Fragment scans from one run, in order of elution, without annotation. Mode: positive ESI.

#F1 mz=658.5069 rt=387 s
[133.088,46.63]|[134.095,26.42]|[155.072,25.90]|[183.205,26.95]|[311.922,27.47]|[315.186,31.62]|[345.245,28.49]|[369.312,28.49]|[449.215,28.49]|[462.265,36.79]|[463.271,27.47]|[464.255,40.41]|[480.265,30.57]|[481.278,39.89]|[501.718,30.05]|[560.160,28.49]|[560.246,33.67]|[584.206,39.38]|[602.279,26.42]|[611.527,30.57]|[620.191,84.47]|[653.789,32.13]|[654.382,37.30]|[655.278,36.79]|[655.391,50.24]|[656.166,26.95]|[656.444,32.64]|[658.510,100.00]

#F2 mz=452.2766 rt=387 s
[105.066,19.18]|[141.162,16.16]|[144.076,19.18]|[147.074,35.72]|[175.083,16.54]|[177.110,21.06]|[183.211,17.30]|[188.100,22.18]|[210.124,17.30]|[213.168,23.68]|[231.066,16.54]|[248.979,23.30]|[351.201,64.65]|[351.707,20.30]|[368.151,17.30]|[371.177,16.54]|[383.307,18.04]|[402.663,19.18]|[420.301,26.32]|[434.140,18.80]|[438.310,34.20]|[442.299,30.08]|[442.810,23.68]|[443.299,27.81]|[450.281,23.30]|[450.320,22.56]|[450.401,16.54]|[452.277,100.00]

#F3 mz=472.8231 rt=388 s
[78.996,50.00]|[89.068,52.21]|[105.068,65.52]|[118.071,59.99]|[133.090,76.66]|[148.113,51.11]|[166.054,64.41]|[166.082,65.52]|[196.130,64.41]|[221.131,51.11]|[254.149,58.89]|[268.117,54.42]|[271.272,57.78]|[276.158,52.21]|[296.154,51.11]|[301.210,64.41]|[333.178,58.89]|[345.234,58.89]|[371.246,52.21]|[373.211,100.00]|[373.706,51.11]|[377.210,71.09]|[388.241,52.21]|[435.120,53.32]|[464.309,53.32]|[470.284,57.78]|[470.440,51.11]|[471.199,66.67]

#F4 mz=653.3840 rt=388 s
[105.072,5.44]|[122.096,4.63]|[130.066,4.63]|[213.157,4.63]|[235.120,4.54]|[327.175,5.17]|[418.721,4.81]|[426.284,9.71]|[452.292,4.99]|[462.265,8.98]|[464.269,4.90]|[480.275,10.80]|[497.235,6.71]|[504.196,4.72]|[522.213,4.81]|[560.233,5.81]|[582.213,6.45]|[594.621,5.08]|[618.197,13.24]|[619.189,5.72]|[620.194,5.17]|[622.195,6.08]|[641.340,5.54]|[641.481,5.63]|[649.442,8.53]|[650.451,43.92]|[651.448,13.70]|[653.386,100.00]

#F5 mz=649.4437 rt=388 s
[98.100,4.74]|[101.059,5.22]|[151.088,6.38]|[163.079,5.13]|[186.205,5.42]|[226.947,5.03]|[227.174,4.64]|[277.208,5.61]|[292.194,4.84]|[320.263,4.84]|[323.261,4.45]|[346.119,4.35]|[372.129,4.54]|[390.315,4.84]|[401.211,4.84]|[425.123,4.35]|[460.204,5.03]|[489.749,4.45]|[519.783,4.93]|[585.379,4.54]|[588.237,4.74]|[590.333,4.84]|[645.278,4.45]|[646.335,4.93]|[646.512,6.48]|[647.082,4.45]|[647.476,6.38]|[649.450,100.00]

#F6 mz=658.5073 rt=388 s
[105.070,18.35]|[228.132,16.86]|[243.122,16.10]|[275.094,16.86]|[327.218,15.73]|[365.265,15.73]|[417.207,17.22]|[419.173,17.22]|[426.290,26.59]|[464.270,17.98]|[465.262,26.59]|[482.282,66.65]|[490.291,16.86]|[503.745,15.73]|[524.276,18.35]|[537.215,15.73]|[598.481,18.35]|[620.189,18.73]|[621.198,46.83]|[622.202,18.73]|[629.235,17.22]|[641.486,27.71]|[647.378,17.22]|[654.385,25.85]|[655.397,58.79]|[655.506,16.48]|[656.273,22.47]|[658.508,100.00]

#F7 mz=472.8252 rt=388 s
[127.146,53.27]|[133.066,51.07]|[142.088,57.62]|[142.119,53.27]|[161.095,50.00]|[166.082,47.83]|[194.115,56.54]|[195.123,53.27]|[221.134,88.04]|[243.166,53.27]|[256.105,52.20]|[276.148,50.00]|[362.717,64.11]|[373.212,97.80]|[373.707,100.00]|[380.061,53.27]|[388.238,51.07]|[401.263,47.83]|[406.868,57.62]|[411.224,52.20]|[419.214,47.83]|[430.330,57.62]|[439.265,60.89]|[442.806,46.73]|[450.229,48.90]|[464.314,82.62]|[464.814,88.04]|[468.878,54.35]

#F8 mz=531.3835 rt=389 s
[133.086,9.64]|[139.075,8.44]|[163.082,6.17]|[163.102,7.53]|[178.163,6.17]|[188.103,7.08]|[205.066,6.93]|[229.131,6.17]|[253.142,6.63]|[315.183,6.48]|[329.140,6.93]|[340.216,6.02]|[356.163,6.63]|[379.251,7.53]|[384.661,8.58]|[394.917,6.63]|[412.735,6.32]|[423.798,9.49]|[448.238,6.02]|[450.304,6.02]|[453.173,7.53]|[463.378,6.63]|[507.809,7.08]|[513.291,6.32]|[522.340,6.48]|[529.333,8.58]|[529.379,8.13]|[531.385,100.00]

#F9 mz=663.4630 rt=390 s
[162.962,2.49]|[216.922,3.36]|[217.101,2.49]|[219.182,2.43]|[239.154,2.95]|[243.185,2.49]|[330.249,2.43]|[334.273,2.43]|[365.170,2.95]|[374.005,2.49]|[380.278,2.43]|[389.317,3.53]|[424.274,2.61]|[429.068,2.66]|[445.209,2.95]|[455.167,2.43]|[516.204,2.49]|[525.297,2.43]|[528.262,2.66]|[573.324,2.49]|[595.242,2.72]|[610.888,2.55]|[627.304,2.61]|[634.353,2.43]|[654.329,2.66]|[661.420,4.34]|[661.444,2.61]|[663.464,100.00]

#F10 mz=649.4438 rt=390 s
[105.068,7.65]|[109.950,6.54]|[116.073,7.37]|[208.156,7.23]|[237.148,6.12]|[259.217,6.40]|[271.143,6.82]|[277.217,6.95]|[293.226,6.95]|[333.204,6.26]|[337.198,8.48]|[346.263,6.54]|[363.165,6.54]|[379.305,6.40]|[379.832,8.34]|[381.238,6.95]|[403.239,6.12]|[408.146,7.09]|[435.191,9.18]|[439.265,6.95]|[474.224,6.95]|[497.159,6.54]|[548.782,6.40]|[586.428,6.12]|[647.387,9.04]|[647.443,6.40]|[647.697,6.40]|[649.449,100.00]

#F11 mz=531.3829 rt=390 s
[133.082,7.88]|[151.031,8.37]|[177.109,7.56]|[186.083,6.73]|[219.152,7.23]|[251.226,6.73]|[262.141,9.36]|[281.225,10.68]|[291.229,7.71]|[296.100,7.88]|[298.131,7.06]|[314.713,7.88]|[339.225,7.23]|[361.210,7.56]|[377.265,7.23]|[384.251,8.37]|[384.337,7.06]|[402.252,7.06]|[403.231,7.56]|[429.319,8.04]|[444.235,6.73]|[457.658,7.71]|[457.782,7.39]|[497.816,8.87]|[529.363,10.68]|[529.421,9.20]|[529.817,13.13]|[531.387,100.00]

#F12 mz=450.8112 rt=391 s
[177.125,27.54]|[192.046,24.63]|[210.116,22.71]|[254.142,23.67]|[276.224,21.74]|[283.174,24.16]|[314.961,21.74]|[323.236,22.71]|[345.236,25.12]|[345.738,22.22]|[351.191,39.14]|[351.695,28.49]|[362.081,23.19]|[372.697,25.12]|[382.918,25.12]|[384.154,24.63]|[388.289,31.40]|[394.210,28.03]|[426.795,27.05]|[433.279,27.54]|[442.303,100.00]|[442.803,22.71]|[443.313,52.64]|[444.302,23.67]|[448.272,25.61]|[448.727,26.56]|[449.276,37.21]|[450.808,22.71]

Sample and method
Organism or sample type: Cyanobacteria
Mass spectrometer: maXis
Preparation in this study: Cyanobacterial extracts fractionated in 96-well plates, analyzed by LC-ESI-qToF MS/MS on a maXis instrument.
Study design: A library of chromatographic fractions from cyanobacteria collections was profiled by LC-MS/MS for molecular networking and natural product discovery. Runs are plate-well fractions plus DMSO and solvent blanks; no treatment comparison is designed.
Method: LC-ESI-qToF MS/MS, maXis
Project: Cyanobacteria
MassIVE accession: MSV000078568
